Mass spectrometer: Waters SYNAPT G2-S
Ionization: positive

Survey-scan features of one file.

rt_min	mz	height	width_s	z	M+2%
8.67	459.177	4.0e2	10	-	-
8.68	297.241	2.7e3	6	-	-
8.68	592.397	1.5e3	4	1	-
8.68	428.374	1.1e3	4	1	-
8.68	820.599	7.4e2	7	-	-
8.68	594.411	5.4e2	3	-	-
8.68	503.205	4.6e2	12	-	-
8.70	732.546	2.1e3	6	1	-
8.70	311.294	2.0e3	4	1	-
8.70	776.570	1.4e3	4	-	-
8.70	449.265	4.4e2	13	-	-
8.70	509.406	4.1e2	6	-	-
8.72	688.520	3.4e3	5	-	-
8.72	368.259	9.6e2	5	1	-
8.72	286.220	7.1e2	4	-	-
8.72	550.345	4.7e2	15	-	-
8.74	644.494	4.7e3	4	1	-
8.74	305.245	8.9e2	25	-	-
8.75	600.468	6.4e3	5	1	-
8.75	606.413	1.9e3	4	-	-
8.75	672.526	1.4e3	5	-	-
8.75	369.348	1.2e3	6	1	-
8.75	571.458	7.1e2	6	-	-
8.75	301.075	4.2e2	31	-	-
8.75	864.670	3.9e2	5	-	-
8.77	312.363	7.8e3	5	1	-
8.77	546.353	4.0e3	3	-	-
8.77	495.388	2.3e3	4	1	-
8.77	562.327	1.7e3	3	-	-
8.77	428.373	1.6e3	4	-	-
8.77	473.344	1.2e3	4	-	-
8.77	547.232	1.1e3	6	-	-
8.77	533.344	1.0e3	5	-	-
8.77	575.286	6.9e2	6	-	-
8.77	618.417	4.6e2	5	-	-
8.77	662.448	4.0e2	10	-	-
8.79	341.267	8.0e3	4	-	-
8.79	424.363	7.2e3	4	1	-
8.79	451.363	5.0e3	3	1	-
8.79	319.284	5.0e3	4	-	-
8.79	400.378	4.0e3	4	1	-
8.79	385.292	2.9e3	5	-	-
8.79	151.097	2.8e3	4	-	-
8.79	133.086	2.1e3	4	-	-
8.79	429.318	2.1e3	4	-	-
8.79	445.292	2.1e3	4	1	-
8.79	195.123	1.7e3	4	-	-
8.79	737.261	1.6e3	5	1	-
8.79	401.265	1.6e3	7	-	-
8.79	380.336	1.5e3	4	-	-
8.79	489.318	1.3e3	4	1	-
8.79	313.214	8.2e2	5	-	-
8.79	794.594	7.9e2	17	-	-
8.79	239.149	7.5e2	10	-	-
8.79	177.112	6.4e2	9	-	-
8.80	357.241	1.1e3	5	-	-
8.82	530.370	7.0e2	3	-	-
8.82	374.304	7.0e2	4	-	-
8.82	591.256	4.6e2	8	-	-
8.84	583.324	7.8e2	8	-	-
8.84	615.488	5.7e2	9	-	-
8.84	339.158	4.9e2	13	-	-
8.86	367.244	9.8e2	6	-	-
8.86	550.387	6.6e2	6	-	-
8.86	886.609	5.2e2	6	-	-
8.86	669.506	5.1e2	3	1	-
8.86	341.305	4.8e2	14	-	-
8.86	816.591	4.6e2	21	-	-
8.87	842.588	7.9e2	5	-	-
8.90	377.266	1.9e3	4	-	-
8.90	662.437	1.8e3	8	-	-
8.90	427.246	1.5e3	5	-	-
8.90	383.362	1.0e3	5	-	-
8.90	514.378	7.2e2	8	-	-
8.90	263.237	6.3e2	8	-	-
8.90	798.558	6.1e2	7	-	-
8.92	710.506	9.3e2	7	1	-
8.92	754.528	9.2e2	7	-	-
8.92	492.364	4.5e2	8	-	-
8.94	730.568	1.3e3	4	1	-
8.94	327.230	1.2e3	11	-	-
8.94	133.064	8.0e2	9	-	-
8.94	812.573	7.8e2	7	-	-
8.94	666.479	7.0e2	4	-	-
8.94	816.575	4.4e2	5	-	-
8.94	179.064	3.6e2	92	-	-
8.95	510.391	1.9e3	5	1	-
8.95	724.519	1.2e3	6	1	-
8.95	768.547	1.0e3	6	1	-
8.95	908.697	9.7e2	9	-	-
8.95	834.614	9.1e2	7	-	-
8.95	307.264	5.4e2	14	-	-
8.95	856.603	4.0e2	8	-	-
8.95	522.382	3.7e2	15	-	-
8.97	790.589	1.9e3	5	1	-
8.97	680.494	1.2e3	7	1	-
8.97	533.310	7.4e2	16	1	-
8.97	553.372	6.3e2	6	-	-
8.97	512.381	5.2e2	41	-	-
8.97	424.364	4.2e2	24	-	-
8.99	311.256	7.3e3	7	1	-
8.99	702.534	2.9e3	4	1	-
8.99	746.562	2.2e3	3	1	-
8.99	636.467	1.6e3	7	-	-
8.99	575.413	7.0e2	5	-	-
8.99	393.239	6.0e2	21	-	-
8.99	592.440	4.5e2	6	-	-
8.99	621.369	3.8e2	10	-	-
9.00	658.509	4.9e3	4	1	-
9.00	427.245	7.0e2	9	-	-
9.00	578.435	4.7e2	7	-	-
9.00	268.263	3.9e2	10	-	-
9.00	882.687	3.6e2	24	1	-
9.02	614.483	5.7e3	4	1	-
9.02	256.263	4.9e3	3	-	-
9.02	838.659	8.2e2	13	-	-
9.02	399.248	4.6e2	7	-	-
9.02	427.305	4.5e2	14	-	-
9.02	540.385	4.1e2	10	-	-
9.02	351.255	3.9e2	26	-	-
9.02	686.504	3.8e2	17	-	-
9.04	526.431	8.1e3	4	1	-
9.04	570.457	5.8e3	4	1	-
9.04	509.403	1.2e3	3	-	-
9.04	391.282	5.3e2	5	-	-
9.04	547.361	4.9e2	7	-	-
9.04	774.542	3.9e2	12	-	-
9.06	482.405	9.0e3	4	1	-
9.06	377.326	8.7e3	3	1	-
9.06	421.352	8.1e3	4	1	-
9.06	438.379	5.5e3	4	1	-
9.06	465.379	3.4e3	4	1	-
9.06	337.235	3.3e3	6	-	-
9.06	443.335	1.1e3	4	-	-
9.06	459.306	8.7e2	4	-	-
9.06	495.352	8.3e2	28	1	-
9.06	443.216	4.6e2	5	-	-
9.06	598.454	4.5e2	13	-	-
9.06	782.580	4.1e2	13	-	-
9.07	355.283	2.4e3	10	1	-
9.07	333.300	2.2e3	3	-	-
9.07	171.138	1.9e3	3	-	-
9.07	371.256	1.3e3	4	-	-
9.07	415.281	8.9e2	5	-	-
9.07	437.286	8.8e2	11	-	-
9.07	489.288	7.2e2	20	-	-
9.07	394.353	6.5e2	7	-	-
9.07	422.350	5.5e2	9	-	-
9.07	646.464	4.2e2	15	-	-
9.07	627.432	3.6e2	40	-	-
9.09	270.279	9.3e3	6	-	-
9.09	788.608	1.7e3	5	-	-
9.09	480.327	1.1e3	4	-	-
9.09	570.595	1.1e3	6	-	-
9.09	484.253	6.2e2	25	-	-
9.09	584.484	5.6e2	6	-	-
9.09	694.541	3.8e2	14	-	-
9.09	654.603	3.7e2	14	-	-
9.11	864.676	1.9e3	24	-	-
9.11	282.279	1.9e3	4	-	-
9.11	510.400	7.5e2	9	-	-
9.11	236.169	7.2e2	7	-	-
9.11	952.729	6.2e2	26	-	-
9.11	827.627	3.8e2	20	-	-
9.11	513.389	3.8e2	9	-	-
9.12	818.604	4.8e3	11	1	15
9.12	815.574	3.4e3	5	1	9
9.12	830.545	3.2e3	5	1	-
9.12	279.093	2.6e3	261	-	-
9.12	395.207	1.3e3	8	-	-
9.12	908.703	1.3e3	32	-	-
9.12	594.413	1.0e3	5	-	-
9.12	840.588	9.9e2	5	1	-
9.12	236.167	9.7e2	13	-	-
9.12	325.212	9.0e2	5	-	-
9.12	795.600	8.5e2	11	-	-
9.12	535.251	7.7e2	12	-	-
9.12	818.360	6.0e2	5	-	-
9.12	503.204	4.9e2	5	-	-
9.12	251.047	4.7e2	8	-	-
9.12	149.024	4.3e2	11	-	-
9.12	856.560	3.9e2	13	-	-
9.12	508.384	3.7e2	14	-	-
9.14	451.304	1.0e3	6	-	-
9.14	376.319	9.7e2	5	-	-
9.14	550.418	8.0e2	11	-	-
9.14	607.453	7.0e2	6	2	-
9.14	575.243	4.8e2	20	1	-
9.14	644.492	3.9e2	24	-	-
9.17	570.599	2.0e3	9	1	-
9.17	521.383	1.9e3	13	-	-
9.17	591.217	1.0e3	10	1	-
9.17	463.301	6.8e2	4	-	-
9.17	621.362	5.6e2	19	-	-
9.17	425.410	4.9e2	15	-	-
9.17	811.583	4.6e2	21	-	-
9.17	738.568	4.4e2	8	-	-
9.17	393.297	4.3e2	10	-	-
9.17	866.683	3.7e2	44	-	-
9.19	325.271	2.9e3	6	-	-
